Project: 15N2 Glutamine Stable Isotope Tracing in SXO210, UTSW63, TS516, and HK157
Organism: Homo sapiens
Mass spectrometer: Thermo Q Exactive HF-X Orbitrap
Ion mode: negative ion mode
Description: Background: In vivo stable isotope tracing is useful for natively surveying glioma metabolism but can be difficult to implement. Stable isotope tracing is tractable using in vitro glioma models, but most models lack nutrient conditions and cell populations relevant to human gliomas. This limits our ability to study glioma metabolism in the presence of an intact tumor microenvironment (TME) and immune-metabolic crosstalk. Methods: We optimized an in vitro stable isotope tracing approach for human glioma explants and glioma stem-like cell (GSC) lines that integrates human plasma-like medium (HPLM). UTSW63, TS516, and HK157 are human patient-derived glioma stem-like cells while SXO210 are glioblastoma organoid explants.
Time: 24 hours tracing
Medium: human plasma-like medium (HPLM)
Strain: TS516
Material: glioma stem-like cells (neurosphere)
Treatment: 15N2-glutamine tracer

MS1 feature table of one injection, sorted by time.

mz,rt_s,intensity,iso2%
185.154,135,4.5e4,-
174.962,135,4.4e4,-
112.051,135,3.6e4,-
146.024,135,3.5e4,-
188.010,137,5.3e4,-
164.035,137,5.1e4,-
132.946,137,4.3e4,-
212.078,138,1.0e5,-
166.016,138,7.9e4,-
385.110,138,6.9e4,-
313.078,138,3.5e4,-
184.938,139,8.9e4,-
115.003,139,4.0e4,-
74.962,140,5.4e4,-
273.076,140,4.8e4,-
83.025,140,4.8e4,-
384.834,141,5.3e4,-
73.018,141,4.9e4,-
233.041,141,4.0e4,-
99.045,141,4.0e4,-
199.026,141,3.5e4,-
108.983,142,4.8e4,-
289.011,142,4.1e4,-
225.007,142,3.7e4,-
376.033,142,3.5e4,-
166.054,144,6.9e5,-
169.098,144,1.4e5,-
200.912,144,7.5e4,-
185.007,144,7.2e4,-
386.977,144,3.8e4,-
214.026,144,3.5e4,-
100.961,145,2.8e5,-
87.020,145,1.0e5,-
129.019,145,6.2e4,-
238.075,145,4.3e4,-
101.042,145,3.8e4,-
134.007,146,6.7e4,-
304.078,146,4.2e4,-
164.984,146,4.1e4,-
213.186,146,3.9e4,-
88.048,146,3.8e4,-
279.056,146,3.6e4,-
277.059,147,1.1e5,-
384.985,147,5.7e4,-
168.949,148,1.0e5,-
139.007,148,8.9e4,-
211.965,148,8.9e4,-
212.027,148,5.9e4,-
184.964,148,4.0e4,-
222.977,148,3.6e4,-
301.104,149,6.7e4,-
131.071,149,3.9e4,-
163.076,149,3.5e4,-
129.030,151,7.7e4,-
122.022,151,5.8e4,-
114.009,151,4.3e4,-
165.041,151,4.0e4,-
113.952,151,3.8e4,-
193.015,151,3.5e4,-
212.016,152,7.3e4,-
185.998,152,4.8e4,-
159.066,152,4.3e4,-
212.874,153,3.6e4,-
213.018,154,1.6e5,-
125.008,154,4.1e4,-
130.957,155,5.7e4,-
142.004,155,4.2e4,-
170.910,155,3.5e4,-
241.083,156,2.5e5,-
188.939,156,5.0e4,-
305.215,156,3.7e4,-
155.037,156,3.6e4,-
149.905,156,3.5e4,-
114.936,158,4.5e5,-
116.934,158,1.9e5,-
202.907,158,4.2e4,-
141.020,158,4.0e4,-
810.528,158,3.6e4,-
752.560,158,3.5e4,-
166.016,159,6.9e4,-
100.985,159,6.6e4,-
133.991,159,4.4e4,-
122.024,160,6.2e4,-
210.913,161,1.8e5,-
212.016,161,1.1e5,-
180.952,161,5.6e4,-
244.905,161,4.8e4,-
223.030,161,4.2e4,-
114.980,161,4.1e4,-
250.906,161,4.0e4,-
124.973,162,2.0e5,-
211.963,162,1.0e5,-
125.026,162,8.8e4,-
182.988,162,5.7e4,-
179.056,162,3.6e4,-
238.900,162,3.6e4,-
94.963,163,1.7e5,-
182.521,163,1.2e5,-
182.019,163,7.8e4,-
174.954,165,1.3e5,-
